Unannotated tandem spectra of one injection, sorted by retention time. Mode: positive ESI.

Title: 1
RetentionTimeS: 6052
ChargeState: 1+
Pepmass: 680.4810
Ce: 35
mz: [663.192, 621.505, 664.009, 625.500, 433.475, 579.247, 563.501, 649.247, 619.298, 509.403, 645.379, 393.374, 441.374, 395.396]
int: [100, 76, 46, 41, 36, 34, 33, 30, 29, 26, 25, 24, 23, 23]

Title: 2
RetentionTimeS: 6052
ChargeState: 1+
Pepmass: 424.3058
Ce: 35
mz: [406.401, 405.478, 366.353, 388.242, 182.088, 339.303, 368.388, 363.365, 199.201, 264.153, 239.125, 252.239, 378.366, 337.340]
int: [100, 48, 32, 21, 18, 18, 16, 14, 14, 13, 10, 9, 8, 8]

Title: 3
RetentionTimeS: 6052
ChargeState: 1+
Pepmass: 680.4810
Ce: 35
mz: [664.287, 665.470, 494.043, 622.550, 526.390, 630.591, 547.373, 290.232, 632.982, 639.608, 479.362, 515.577, 615.628, 584.334]
int: [100, 35, 33, 27, 25, 22, 21, 20, 17, 16, 13, 13, 12, 12]

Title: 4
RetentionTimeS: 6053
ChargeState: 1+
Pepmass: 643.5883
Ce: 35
mz: [626.359, 363.289, 457.286, 627.502, 373.294, 459.324, 439.710, 454.995, 415.096, 556.546, 577.636, 601.896, 609.559, 600.467]
int: [100, 94, 89, 43, 33, 32, 19, 18, 18, 18, 18, 16, 15, 13]

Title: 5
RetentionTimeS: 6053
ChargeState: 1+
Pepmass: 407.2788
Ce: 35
mz: [389.343, 349.166, 149.005, 278.983, 319.168, 361.409, 167.015, 307.325, 379.374, 363.341, 260.712, 249.207, 305.382, 347.232]
int: [100, 58, 30, 20, 19, 14, 11, 10, 10, 8, 8, 8, 8, 7]

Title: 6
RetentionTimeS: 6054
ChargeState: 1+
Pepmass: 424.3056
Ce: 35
mz: [406.406, 368.152, 366.284, 301.169, 264.211, 325.284, 165.190, 387.650, 383.378, 336.383, 295.171, 166.794, 396.352, 250.891]
int: [100, 43, 29, 16, 13, 13, 13, 11, 11, 11, 11, 11, 10, 10]

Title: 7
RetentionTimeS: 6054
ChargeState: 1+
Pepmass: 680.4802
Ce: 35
mz: [664.457, 636.390, 495.321, 452.427, 647.560, 604.506, 492.480, 594.339, 592.747, 650.172, 665.167, 343.274, 251.187, 591.184]
int: [100, 69, 62, 61, 60, 53, 50, 46, 44, 39, 39, 38, 34, 33]

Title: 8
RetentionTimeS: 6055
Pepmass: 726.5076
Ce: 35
mz: [708.313, 709.452, 597.533, 636.932, 695.369, 495.104, 578.423, 652.526, 639.352, 594.544, 668.285, 669.309, 567.290, 691.439]
int: [100, 59, 45, 39, 26, 25, 21, 20, 18, 17, 16, 15, 15, 15]

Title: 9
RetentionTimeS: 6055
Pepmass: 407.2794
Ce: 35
mz: [389.356, 349.278, 388.697, 347.382, 319.226, 333.262, 292.932, 167.020, 250.779, 370.718, 235.257, 278.995, 265.106, 315.277]
int: [100, 50, 21, 19, 17, 15, 14, 12, 11, 10, 10, 9, 9, 9]

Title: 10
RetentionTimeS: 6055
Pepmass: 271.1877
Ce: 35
mz: [253.119, 235.170, 197.060, 239.162, 243.077, 211.185, 250.719, 254.242, 255.173, 257.185, 157.918, 173.062, 201.088, 149.022]
int: [100, 77, 42, 34, 26, 24, 19, 17, 15, 14, 13, 12, 9, 8]

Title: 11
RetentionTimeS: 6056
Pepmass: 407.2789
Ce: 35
mz: [389.283, 349.289, 319.224, 279.052, 361.317, 166.935, 347.130, 345.266, 250.980, 330.243, 261.262, 322.378, 157.177, 363.332]
int: [100, 71, 37, 28, 21, 20, 16, 11, 10, 10, 10, 9, 9, 9]

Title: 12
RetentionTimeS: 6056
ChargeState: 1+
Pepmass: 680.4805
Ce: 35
mz: [664.638, 622.120, 665.657, 582.559, 463.371, 504.300, 533.557, 365.278, 580.314, 255.011, 500.828, 579.102, 492.447, 626.320]
int: [100, 63, 61, 41, 33, 33, 32, 32, 31, 30, 29, 28, 28, 27]

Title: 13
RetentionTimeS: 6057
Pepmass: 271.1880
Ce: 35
mz: [253.146, 254.136, 157.798, 230.044, 245.133, 235.119, 243.163, 225.269, 173.194, 189.086, 215.168, 214.110, 213.170, 140.917]
int: [100, 69, 49, 40, 30, 30, 29, 28, 22, 22, 18, 16, 14, 13]

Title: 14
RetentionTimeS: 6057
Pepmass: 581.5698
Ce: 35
mz: [563.388, 521.298, 493.421, 351.319, 507.119, 523.602, 393.486, 564.281, 365.118, 409.233, 479.214, 407.241, 423.419, 451.521]
int: [100, 46, 36, 19, 19, 18, 18, 17, 16, 16, 15, 15, 15, 14]

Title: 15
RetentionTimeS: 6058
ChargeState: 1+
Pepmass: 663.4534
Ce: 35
mz: [608.503, 607.823, 552.275, 551.245, 496.310, 646.492]
int: [100, 68, 53, 17, 5, 4]

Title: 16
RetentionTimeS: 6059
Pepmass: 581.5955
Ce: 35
mz: [563.211, 521.175, 507.406, 493.499, 419.296, 349.432, 537.376, 192.952, 335.361, 563.845, 351.348, 409.334, 519.295, 564.544]
int: [100, 50, 25, 25, 23, 20, 20, 20, 19, 18, 18, 18, 17, 17]

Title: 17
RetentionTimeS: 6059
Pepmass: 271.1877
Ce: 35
mz: [253.136, 254.183, 194.093, 255.973, 214.214, 243.058, 158.146, 183.081, 137.113, 147.184, 169.073, 234.985, 164.022, 212.888]
int: [100, 30, 28, 25, 24, 24, 21, 21, 18, 11, 10, 10, 9, 8]

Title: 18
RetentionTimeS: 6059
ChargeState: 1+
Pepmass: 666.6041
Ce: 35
mz: [649.450, 607.419, 610.598, 625.412, 421.489, 611.321, 551.474, 537.434, 335.235, 609.424, 563.157, 311.379, 397.233, 593.585]
int: [100, 88, 46, 45, 40, 40, 37, 35, 29, 29, 29, 28, 26, 25]

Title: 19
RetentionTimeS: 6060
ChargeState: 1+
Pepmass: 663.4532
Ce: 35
mz: [608.296, 552.274, 607.229, 551.467]
int: [100, 37, 16, 15]

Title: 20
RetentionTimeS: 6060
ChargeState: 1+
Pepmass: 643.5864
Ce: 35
mz: [625.432, 363.315, 555.328, 585.451, 597.300, 424.731, 336.360, 455.467, 341.157, 351.337, 379.289, 368.927, 543.537, 586.379]
int: [100, 64, 42, 30, 22, 21, 20, 20, 19, 19, 18, 16, 16, 15]

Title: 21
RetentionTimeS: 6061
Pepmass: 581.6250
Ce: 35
mz: [563.374, 521.395, 507.166, 564.405, 463.354, 479.284, 407.305, 409.383, 323.179, 335.206, 391.430, 523.276, 493.342, 249.309]
int: [100, 52, 24, 24, 17, 16, 14, 14, 14, 13, 13, 12, 12, 11]

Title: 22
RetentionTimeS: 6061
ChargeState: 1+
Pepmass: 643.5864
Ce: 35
mz: [363.229, 626.598, 457.461, 585.547, 586.598, 609.727, 627.517, 608.433, 584.413, 581.385, 529.958, 569.542, 459.073, 334.192]
int: [100, 64, 55, 16, 15, 14, 14, 12, 12, 10, 9, 9, 8, 8]

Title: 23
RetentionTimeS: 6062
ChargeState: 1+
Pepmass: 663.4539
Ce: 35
mz: [608.328, 552.399, 607.370, 551.431]
int: [100, 40, 15, 13]

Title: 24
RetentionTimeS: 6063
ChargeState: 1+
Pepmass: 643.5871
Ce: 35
mz: [625.426, 363.366, 335.390, 457.521, 626.376, 585.543, 599.408, 569.251, 429.242, 555.417, 597.539, 495.375, 349.323, 375.455]
int: [100, 50, 48, 34, 24, 23, 22, 20, 19, 19, 16, 15, 13, 12]

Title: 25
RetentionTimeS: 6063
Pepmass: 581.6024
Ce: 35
mz: [563.387, 521.376, 493.322, 409.413, 545.887, 564.425, 335.204, 435.265, 351.181, 523.276, 237.242, 423.317, 381.229, 524.300]
int: [100, 41, 25, 21, 21, 17, 16, 14, 14, 14, 13, 11, 11, 10]

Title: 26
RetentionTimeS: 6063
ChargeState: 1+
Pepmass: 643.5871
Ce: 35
mz: [626.586, 363.339, 457.454, 598.530, 609.249, 334.987, 586.532, 570.303, 627.602, 255.104, 463.236, 373.087, 600.586, 329.070]
int: [100, 83, 81, 23, 18, 16, 11, 11, 11, 10, 10, 9, 9, 9]

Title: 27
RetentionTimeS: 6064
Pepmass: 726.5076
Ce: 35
mz: [708.524, 691.156, 695.138, 651.238, 666.585, 522.195, 532.609, 672.343, 554.465, 496.575, 645.549, 421.130, 637.237, 663.713]
int: [100, 56, 50, 39, 33, 29, 29, 28, 24, 23, 23, 21, 20, 19]

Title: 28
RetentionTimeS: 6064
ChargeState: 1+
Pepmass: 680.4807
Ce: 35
mz: [662.457, 663.270, 620.429, 606.409, 644.691, 350.219, 492.858, 603.138, 289.335, 408.439, 624.502, 420.130, 590.096, 555.067]
int: [100, 49, 30, 19, 18, 15, 13, 12, 12, 10, 10, 10, 10, 9]

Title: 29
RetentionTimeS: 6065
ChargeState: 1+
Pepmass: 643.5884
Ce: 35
mz: [625.514, 457.290, 585.457, 511.292, 583.573, 555.559, 363.379, 581.257, 599.485, 559.608, 569.337, 626.382, 513.346, 354.795]
int: [100, 54, 42, 35, 35, 33, 22, 19, 19, 16, 15, 15, 13, 13]

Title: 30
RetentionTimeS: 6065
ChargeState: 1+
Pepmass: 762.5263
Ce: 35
mz: [665.492, 703.565, 744.902, 745.687, 664.641, 663.555, 531.225, 609.334, 684.739, 705.417, 675.402, 701.615, 309.227, 633.469]
int: [100, 93, 80, 71, 68, 42, 39, 38, 36, 36, 36, 33, 32, 31]

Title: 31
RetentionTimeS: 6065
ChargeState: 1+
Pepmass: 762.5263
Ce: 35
mz: [746.577, 704.317, 745.795, 690.491, 728.571, 715.339, 729.542, 720.282, 592.626, 663.233, 666.419, 634.759, 494.281, 676.478]
int: [100, 60, 45, 44, 43, 41, 40, 39, 38, 35, 35, 33, 29, 27]

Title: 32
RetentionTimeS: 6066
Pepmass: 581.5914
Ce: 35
mz: [563.346, 521.389, 564.339, 523.384, 493.334, 545.341, 351.160, 349.326, 437.340, 479.398, 395.056, 407.356, 435.130, 445.372]
int: [100, 31, 28, 22, 19, 19, 18, 17, 16, 15, 15, 14, 14, 14]

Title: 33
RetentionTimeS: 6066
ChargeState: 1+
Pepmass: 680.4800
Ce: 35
mz: [662.334, 620.688, 622.599, 644.574, 648.648, 463.453, 392.325, 606.465, 434.504, 663.228, 592.379, 587.413, 394.183, 621.313]
int: [100, 13, 12, 10, 10, 9, 9, 9, 8, 8, 8, 8, 7, 7]

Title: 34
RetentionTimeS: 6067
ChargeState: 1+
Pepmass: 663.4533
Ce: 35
mz: [607.291, 551.241, 495.284]
int: [100, 48, 5]

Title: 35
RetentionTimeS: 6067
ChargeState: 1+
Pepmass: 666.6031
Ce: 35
mz: [610.529, 609.847, 554.370, 648.499, 608.711, 553.317, 283.319, 552.586, 606.412, 588.494, 592.524, 461.999, 336.337, 410.160]
int: [100, 75, 57, 56, 30, 17, 14, 13, 13, 12, 10, 10, 9, 8]

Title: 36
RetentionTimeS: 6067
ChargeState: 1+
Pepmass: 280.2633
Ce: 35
mz: [263.249, 245.167, 262.037, 265.093, 149.104, 156.135, 165.177]
int: [100, 48, 10, 6, 5, 5, 4]

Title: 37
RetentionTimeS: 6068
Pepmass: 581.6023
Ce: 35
mz: [563.308, 521.298, 545.299, 365.271, 523.284, 291.119, 507.455, 493.328, 349.188, 481.201, 564.364, 535.353, 546.240, 319.090]
int: [100, 19, 17, 17, 16, 14, 13, 13, 12, 12, 12, 11, 11, 11]

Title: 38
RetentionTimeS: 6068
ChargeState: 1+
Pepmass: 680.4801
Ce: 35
mz: [662.499, 661.583, 464.218, 624.552, 616.841, 634.543, 622.374, 632.288, 606.522, 620.541, 400.349, 667.344, 566.410, 520.627]
int: [100, 41, 24, 23, 19, 18, 16, 15, 15, 15, 13, 13, 12, 12]

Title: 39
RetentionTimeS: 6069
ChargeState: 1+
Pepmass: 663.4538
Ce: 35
mz: [607.295, 551.267, 495.336]
int: [100, 47, 5]

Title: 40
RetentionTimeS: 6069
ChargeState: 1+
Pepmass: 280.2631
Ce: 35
mz: [263.180, 262.248, 221.166, 142.089, 198.142, 249.003, 265.054, 161.094, 121.022, 124.974]
int: [100, 17, 6, 5, 5, 5, 5, 5, 4, 4]

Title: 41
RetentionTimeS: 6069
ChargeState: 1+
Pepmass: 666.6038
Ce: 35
mz: [610.354, 554.357, 553.632, 609.106, 648.145, 648.843, 649.806, 283.229, 578.720, 535.467, 592.508, 432.511, 371.424, 327.217]
int: [100, 30, 27, 26, 19, 10, 9, 9, 9, 8, 8, 7, 7, 7]

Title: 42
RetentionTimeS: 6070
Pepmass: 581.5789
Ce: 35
mz: [563.323, 521.254, 407.284, 537.351, 523.351, 423.398, 451.267, 507.251, 564.318, 393.381, 550.309, 381.346, 461.333, 493.474]
int: [100, 80, 38, 35, 34, 31, 27, 24, 23, 22, 19, 19, 18, 17]

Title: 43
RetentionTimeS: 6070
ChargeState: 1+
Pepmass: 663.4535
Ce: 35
mz: [607.309, 551.277, 495.319]
int: [100, 46, 5]

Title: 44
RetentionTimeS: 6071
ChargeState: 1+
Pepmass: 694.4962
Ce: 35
mz: [663.418, 607.366]
int: [100, 7]

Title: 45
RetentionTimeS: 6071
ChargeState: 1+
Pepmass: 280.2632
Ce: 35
mz: [263.285, 265.129, 149.127, 221.033, 124.977, 179.063]
int: [100, 21, 7, 6, 5, 4]

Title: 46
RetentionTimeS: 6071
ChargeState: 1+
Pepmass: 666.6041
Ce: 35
mz: [610.320, 609.510, 554.392, 648.594, 553.424, 608.443, 498.149, 649.371, 592.406, 309.208, 622.760, 606.491, 618.935, 650.438]
int: [100, 48, 44, 43, 33, 20, 13, 12, 9, 9, 9, 9, 7, 7]

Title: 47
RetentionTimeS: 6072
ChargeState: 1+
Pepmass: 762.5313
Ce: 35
mz: [703.535, 665.458, 719.491, 745.537, 663.812, 659.716, 647.340, 675.504, 689.487, 575.341, 533.272, 517.407, 744.532, 515.566]
int: [100, 92, 90, 87, 54, 49, 48, 47, 46, 40, 39, 37, 34, 34]

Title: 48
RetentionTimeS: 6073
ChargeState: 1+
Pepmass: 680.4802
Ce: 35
mz: [663.475, 621.453, 662.724, 593.161, 549.146, 567.462, 625.094, 429.405, 423.506, 379.396, 277.330, 579.193, 551.030, 637.379]
int: [100, 64, 40, 37, 18, 16, 15, 14, 14, 14, 13, 12, 12, 12]

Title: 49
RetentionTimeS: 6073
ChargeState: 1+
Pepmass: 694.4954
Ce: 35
mz: [663.254, 607.216]
int: [100, 5]

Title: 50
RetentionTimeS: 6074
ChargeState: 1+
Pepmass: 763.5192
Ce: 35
mz: [665.308, 745.452, 703.577, 664.429, 609.425, 701.403, 661.979, 505.016, 689.287, 705.225, 647.548, 744.666, 675.479, 589.499]
int: [100, 78, 46, 39, 33, 33, 33, 32, 28, 28, 27, 27, 26, 26]

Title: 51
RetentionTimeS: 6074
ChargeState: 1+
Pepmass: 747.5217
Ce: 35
mz: [663.398, 730.015, 729.164, 687.383, 689.498, 617.431, 673.624, 688.124, 559.449, 686.396, 575.484, 531.522, 711.576, 573.484]
int: [100, 56, 50, 48, 17, 17, 16, 15, 14, 14, 13, 13, 12, 12]

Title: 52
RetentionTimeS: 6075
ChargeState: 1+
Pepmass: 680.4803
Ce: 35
mz: [663.481, 621.354, 449.388, 379.241, 623.360, 509.162, 347.332, 662.171, 325.154, 293.052, 549.244, 463.282, 527.683, 593.517]
int: [100, 51, 41, 32, 31, 26, 23, 23, 21, 21, 18, 18, 17, 17]

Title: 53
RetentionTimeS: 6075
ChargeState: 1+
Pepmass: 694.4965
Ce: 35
mz: [663.334, 607.261]
int: [100, 6]

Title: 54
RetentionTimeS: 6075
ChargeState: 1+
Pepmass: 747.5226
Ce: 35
mz: [729.656, 687.501, 663.041, 689.579, 685.588, 589.149, 686.782, 503.379, 601.380, 659.634, 728.513, 701.774, 573.303, 585.480]
int: [100, 37, 28, 26, 15, 13, 12, 11, 11, 9, 9, 8, 8, 8]

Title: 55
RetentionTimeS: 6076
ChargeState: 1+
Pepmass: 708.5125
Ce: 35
mz: [663.337, 607.382]
int: [100, 17]

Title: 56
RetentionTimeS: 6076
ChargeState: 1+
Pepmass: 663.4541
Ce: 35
mz: [609.316, 553.355, 552.278, 608.156, 647.493, 646.710]
int: [100, 34, 18, 17, 6, 4]

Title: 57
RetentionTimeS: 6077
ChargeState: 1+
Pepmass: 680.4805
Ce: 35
mz: [663.606, 437.452, 533.214, 621.295, 619.527, 551.287, 506.960, 399.369, 645.244, 606.669, 623.397, 577.360, 631.502, 493.526]
int: [100, 23, 21, 19, 18, 17, 16, 15, 13, 13, 12, 12, 11, 11]

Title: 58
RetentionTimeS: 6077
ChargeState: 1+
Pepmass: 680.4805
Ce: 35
mz: [664.504, 429.953, 645.708, 626.304, 306.168, 620.736, 622.190, 650.203, 665.425, 608.414, 648.612, 654.784, 435.452, 615.742]
int: [100, 58, 48, 43, 42, 38, 36, 33, 31, 30, 29, 28, 26, 26]

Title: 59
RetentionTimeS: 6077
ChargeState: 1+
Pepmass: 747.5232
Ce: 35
mz: [729.533, 687.393, 663.354, 673.489, 686.569, 728.532, 730.498, 308.779, 688.801, 675.226, 711.439, 701.477, 689.685, 667.690]
int: [100, 76, 60, 37, 33, 27, 23, 22, 21, 21, 21, 20, 20, 20]

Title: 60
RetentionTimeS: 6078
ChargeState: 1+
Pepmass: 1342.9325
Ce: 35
mz: [1069.909, 1089.067, 1087.856, 1242.096, 1145.088, 1285.585, 1214.703, 462.532, 891.580, 591.313, 1110.107]
int: [100, 39, 31, 31, 30, 26, 26, 17, 17, 15, 14]

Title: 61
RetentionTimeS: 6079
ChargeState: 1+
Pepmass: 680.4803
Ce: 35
mz: [664.549, 622.485, 635.810, 639.474, 378.114, 497.795, 562.841, 412.087, 580.056, 494.443, 430.445, 636.706, 655.039, 206.005]
int: [100, 74, 63, 41, 39, 38, 36, 31, 25, 24, 24, 23, 23, 22]

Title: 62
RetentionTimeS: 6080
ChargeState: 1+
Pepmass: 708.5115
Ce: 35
mz: [663.355, 607.339]
int: [100, 16]

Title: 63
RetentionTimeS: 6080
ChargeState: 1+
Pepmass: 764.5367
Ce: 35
mz: [704.527, 746.591, 729.149, 745.784, 676.570, 718.296, 634.448, 722.522, 601.992, 706.549, 669.473, 673.707, 469.281, 565.190]
int: [100, 74, 60, 49, 46, 44, 42, 37, 33, 31, 30, 29, 29, 28]

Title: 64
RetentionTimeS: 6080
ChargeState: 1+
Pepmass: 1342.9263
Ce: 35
mz: [1313.286, 546.540, 1113.015, 888.710, 1070.990, 1325.044]
int: [100, 92, 70, 60, 50, 38]

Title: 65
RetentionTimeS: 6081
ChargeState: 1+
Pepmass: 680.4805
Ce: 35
mz: [663.806, 664.607, 430.383, 466.372, 335.157, 574.501, 619.638, 646.427, 426.219, 311.371, 665.582, 458.039, 601.326, 333.334]
int: [100, 51, 34, 32, 26, 26, 21, 20, 20, 17, 16, 15, 15, 13]

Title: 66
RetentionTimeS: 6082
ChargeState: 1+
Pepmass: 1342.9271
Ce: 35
mz: [703.438, 1072.557, 1299.930, 1084.536, 1088.715, 1308.838, 1324.937, 1226.390]
int: [100, 60, 48, 39, 36, 33, 30, 27]

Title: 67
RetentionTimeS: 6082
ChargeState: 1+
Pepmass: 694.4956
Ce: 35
mz: [664.444, 663.394, 677.582, 635.288, 607.715, 608.548]
int: [100, 16, 14, 8, 7, 5]

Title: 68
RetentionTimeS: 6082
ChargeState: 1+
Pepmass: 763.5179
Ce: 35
mz: [704.507, 664.267, 746.150, 608.278, 474.294, 706.733, 663.434, 588.527, 590.698, 746.803, 337.107, 734.822, 292.874, 646.304]
int: [100, 83, 67, 44, 40, 39, 38, 35, 35, 33, 31, 27, 25, 25]

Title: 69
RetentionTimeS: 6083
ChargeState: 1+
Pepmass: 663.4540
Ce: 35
mz: [608.384, 552.379, 607.745, 551.454, 496.368]
int: [100, 48, 47, 21, 5]

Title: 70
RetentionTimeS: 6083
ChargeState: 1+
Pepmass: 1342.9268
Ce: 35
mz: [716.494, 1295.880, 833.975, 1073.515, 496.130, 864.005, 843.857, 1069.787]
int: [100, 99, 88, 66, 59, 33, 22, 22]

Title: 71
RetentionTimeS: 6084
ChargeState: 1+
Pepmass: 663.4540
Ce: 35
mz: [609.412, 553.332, 608.385, 552.194, 647.552, 607.638, 646.650, 605.411, 497.465]
int: [100, 33, 23, 11, 9, 7, 6, 5, 4]

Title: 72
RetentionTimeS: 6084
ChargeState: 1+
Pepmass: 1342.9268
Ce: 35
mz: [1057.629, 1089.924, 689.482, 1328.059, 515.165, 1263.459, 1281.610, 1326.502, 922.408, 939.343, 955.789]
int: [100, 83, 74, 58, 56, 52, 51, 47, 44, 34, 24]

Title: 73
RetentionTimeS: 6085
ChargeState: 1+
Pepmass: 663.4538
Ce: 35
mz: [608.349, 607.513, 552.298, 551.257, 496.328]
int: [100, 69, 57, 26, 6]

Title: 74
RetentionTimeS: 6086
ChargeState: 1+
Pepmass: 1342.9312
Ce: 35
mz: [1324.878, 1285.199, 1091.313, 1073.689, 864.593]
int: [100, 77, 61, 60, 34]

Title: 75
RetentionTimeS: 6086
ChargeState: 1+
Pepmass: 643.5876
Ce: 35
mz: [625.599, 335.367, 585.672, 583.686, 555.439, 511.365, 599.439, 581.493, 451.515, 367.083, 600.267, 369.435, 513.302, 408.980]
int: [100, 69, 48, 30, 26, 26, 25, 24, 20, 17, 16, 14, 13, 13]

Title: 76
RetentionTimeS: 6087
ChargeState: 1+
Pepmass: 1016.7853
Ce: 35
mz: [997.400, 972.191, 761.730, 723.765, 988.437, 998.948, 528.049, 748.156]
int: [100, 82, 61, 59, 49, 42, 28, 26]

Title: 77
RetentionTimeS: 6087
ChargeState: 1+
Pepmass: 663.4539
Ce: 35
mz: [608.321, 607.548, 552.388, 551.297, 496.383]
int: [100, 66, 48, 28, 5]

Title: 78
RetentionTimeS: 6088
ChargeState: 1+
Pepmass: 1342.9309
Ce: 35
mz: [1088.862, 1069.493, 1327.961, 1215.415, 1091.003, 1039.782, 1200.340, 1309.351, 1141.895, 491.383, 1328.702, 1211.198, 1312.132, 1041.493]
int: [100, 100, 66, 52, 52, 51, 41, 32, 32, 29, 28, 26, 22, 18]

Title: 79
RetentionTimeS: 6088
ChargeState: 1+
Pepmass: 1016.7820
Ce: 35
mz: [970.820, 955.935, 959.062, 836.741, 779.063, 813.667, 998.662, 756.843, 890.624, 909.631]
int: [100, 73, 70, 57, 40, 33, 19, 19, 18, 15]

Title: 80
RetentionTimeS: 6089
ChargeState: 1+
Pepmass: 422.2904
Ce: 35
mz: [342.865, 238.944, 378.122, 394.193, 363.174, 335.387, 265.221, 390.043, 128.991, 331.300, 251.891, 124.164, 403.786, 198.236]
int: [100, 94, 94, 78, 75, 69, 59, 59, 40, 40, 39, 38, 37, 33]

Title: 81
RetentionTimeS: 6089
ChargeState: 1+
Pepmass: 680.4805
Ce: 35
mz: [662.456, 622.296, 620.580, 606.277, 518.681, 624.457, 603.522, 490.362, 511.297, 436.458, 408.004, 611.132, 604.883, 323.257]
int: [100, 9, 8, 8, 6, 6, 5, 5, 5, 5, 5, 4, 4, 4]

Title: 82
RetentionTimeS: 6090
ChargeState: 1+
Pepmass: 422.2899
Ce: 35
mz: [404.384, 364.451, 378.417, 362.291, 386.736, 309.170, 336.205, 385.449, 403.429, 191.180, 169.136, 207.017, 291.356, 279.220]
int: [100, 31, 21, 15, 13, 12, 11, 11, 10, 9, 8, 7, 7, 7]

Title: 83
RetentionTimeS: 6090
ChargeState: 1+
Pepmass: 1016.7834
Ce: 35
mz: [640.473, 749.641, 305.175, 997.392, 568.455, 721.686, 456.349, 982.280, 829.961]
int: [100, 41, 33, 33, 33, 33, 28, 26, 18]

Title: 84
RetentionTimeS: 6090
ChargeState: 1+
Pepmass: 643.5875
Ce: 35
mz: [625.498, 585.564, 583.462, 626.585, 543.350, 569.193, 409.326, 529.502, 383.246, 607.744, 473.335, 499.480, 555.441, 335.792]
int: [100, 67, 52, 39, 34, 34, 28, 25, 24, 22, 22, 21, 21, 20]

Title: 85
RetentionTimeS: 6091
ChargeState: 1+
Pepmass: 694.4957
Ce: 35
mz: [664.464, 663.544, 608.474, 677.550, 635.317, 621.342, 563.448]
int: [100, 19, 8, 7, 7, 6, 4]

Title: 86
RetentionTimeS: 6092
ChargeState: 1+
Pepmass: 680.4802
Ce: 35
mz: [662.351, 624.423, 552.171, 605.610, 562.433]
int: [100, 13, 8, 5, 4]

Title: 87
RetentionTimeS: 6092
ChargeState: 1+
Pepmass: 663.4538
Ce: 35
mz: [607.389, 551.280, 606.736, 495.418]
int: [100, 53, 7, 6]

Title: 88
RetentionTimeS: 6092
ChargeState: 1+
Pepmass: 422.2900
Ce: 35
mz: [404.164, 405.137, 333.308, 364.265, 403.276, 334.390, 385.995, 250.891, 174.065, 259.181, 168.971, 362.375, 303.287, 237.264]
int: [100, 90, 50, 43, 37, 30, 24, 24, 22, 20, 20, 18, 17, 16]

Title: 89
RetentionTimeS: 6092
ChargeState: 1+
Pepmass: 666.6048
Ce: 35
mz: [610.368, 554.347, 609.376, 553.316, 552.174, 283.281, 648.199, 649.508, 592.563, 497.303, 423.333, 608.210]
int: [100, 47, 43, 22, 12, 12, 11, 9, 6, 5, 5, 4]

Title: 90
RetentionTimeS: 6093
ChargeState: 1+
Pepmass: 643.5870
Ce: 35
mz: [625.510, 555.425, 335.297, 585.468, 336.308, 511.332, 583.103, 597.558, 581.526, 399.247, 500.217, 439.301, 331.400, 459.530]
int: [100, 87, 84, 78, 65, 36, 35, 34, 34, 23, 21, 21, 21, 20]

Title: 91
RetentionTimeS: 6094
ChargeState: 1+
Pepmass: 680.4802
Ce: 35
mz: [662.577, 661.908, 663.470, 624.362, 606.515, 605.718, 562.620, 608.382, 394.365, 573.104, 566.672, 305.044]
int: [100, 30, 12, 10, 9, 9, 8, 7, 5, 5, 5, 4]

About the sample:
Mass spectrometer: LTQ-FT (Thermo Fisher Scientific)
Sample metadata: a blank or control run
Dataset: LC-MS analysis of parsley
